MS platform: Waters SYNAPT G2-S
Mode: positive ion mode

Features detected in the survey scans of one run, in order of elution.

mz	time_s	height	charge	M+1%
128.951	19	5.4e4	1	5
96.961	19	6.4e3	-	-
112.956	21	5.5e3	-	-
89.940	21	4.1e3	-	-
130.966	23	2.3e4	-	-
146.961	23	1.8e4	1	5
208.943	23	5.3e3	-	-
303.883	26	4.0e3	-	-
148.977	28	2.1e4	1	7
140.068	28	5.5e3	1	9
275.888	28	4.7e3	-	-
88.968	28	4.0e3	-	-
113.964	32	5.6e4	-	-
131.974	32	2.6e4	1	6
72.937	32	1.0e4	-	-
141.959	32	8.3e3	-	-
258.886	32	7.1e3	-	-
276.895	32	3.0e3	-	-
246.862	34	4.5e3	-	-
139.050	34	2.9e3	-	-
230.890	34	2.9e3	-	-
130.159	36	2.9e5	1	8
88.112	36	1.8e4	-	-
226.951	36	1.6e4	-	-
158.962	36	6.6e3	-	-
150.112	36	5.3e3	-	-
304.893	36	4.0e3	-	-
122.096	36	3.6e3	-	-
365.104	38	2.1e4	1	13
304.298	38	9.5e3	-	-
633.336	38	9.5e3	-	-
699.374	38	8.6e3	-	-
589.309	38	6.9e3	2	48
203.052	38	6.6e3	-	-
144.982	38	5.0e3	-	-
382.188	38	4.5e3	-	-
699.876	38	3.2e3	-	-
173.042	38	3.0e3	-	-
244.263	40	6.0e4	1	17
230.247	40	2.9e4	1	16
397.195	40	2.4e4	1	25
457.247	40	2.2e4	1	28
376.120	40	2.1e4	-	-
272.294	40	2.0e4	-	-
258.278	40	2.0e4	1	16
369.383	40	1.9e4	-	-
525.286	40	1.9e4	1	26
481.260	40	1.8e4	1	24
569.311	40	1.8e4	1	32
340.393	40	1.8e4	-	-
393.209	40	1.7e4	1	21
613.338	40	1.6e4	1	27
437.234	40	1.5e4	1	23
228.268	40	1.5e4	-	-
332.330	40	1.4e4	-	-
609.308	40	1.4e4	-	-
653.334	40	1.3e4	1	35
657.364	40	1.3e4	1	31
565.281	40	1.3e4	-	-
499.293	40	1.2e4	-	-
349.183	40	1.2e4	-	-
697.360	40	1.2e4	1	33
298.346	40	1.2e4	-	-
741.383	40	1.2e4	-	-
305.156	40	1.1e4	-	-
288.289	40	1.1e4	-	-
326.377	40	1.1e4	-	-
655.348	40	1.0e4	-	-
611.321	40	1.0e4	-	-
284.330	40	9.8e3	-	-
701.390	40	9.6e3	-	-
567.296	40	8.7e3	-	-
521.255	40	8.6e3	-	-
242.283	40	8.5e3	-	-
304.284	40	7.8e3	-	-
677.361	40	7.5e3	2	59
418.131	40	7.1e3	-	-
785.411	40	6.9e3	-	-
312.361	40	6.6e3	-	-
434.303	40	6.2e3	-	-
200.237	40	5.9e3	-	-
721.387	40	5.8e3	2	55
376.298	40	5.6e3	-	-
523.270	40	5.4e3	-	-
664.937	40	5.3e3	-	-
829.437	40	4.9e3	-	-
1155.629	40	4.8e3	-	-
342.336	40	4.8e3	-	-
363.175	40	4.6e3	-	-
686.445	40	4.6e3	-	-
388.340	40	4.4e3	-	-
324.325	40	4.3e3	-	-
787.426	40	4.1e3	-	-
383.209	40	4.1e3	-	-
302.268	40	4.0e3	-	-
282.279	40	3.7e3	-	-
316.320	40	3.7e3	-	-
821.306	40	3.7e3	-	-
1199.659	40	3.6e3	-	-
1067.578	40	3.4e3	-	-
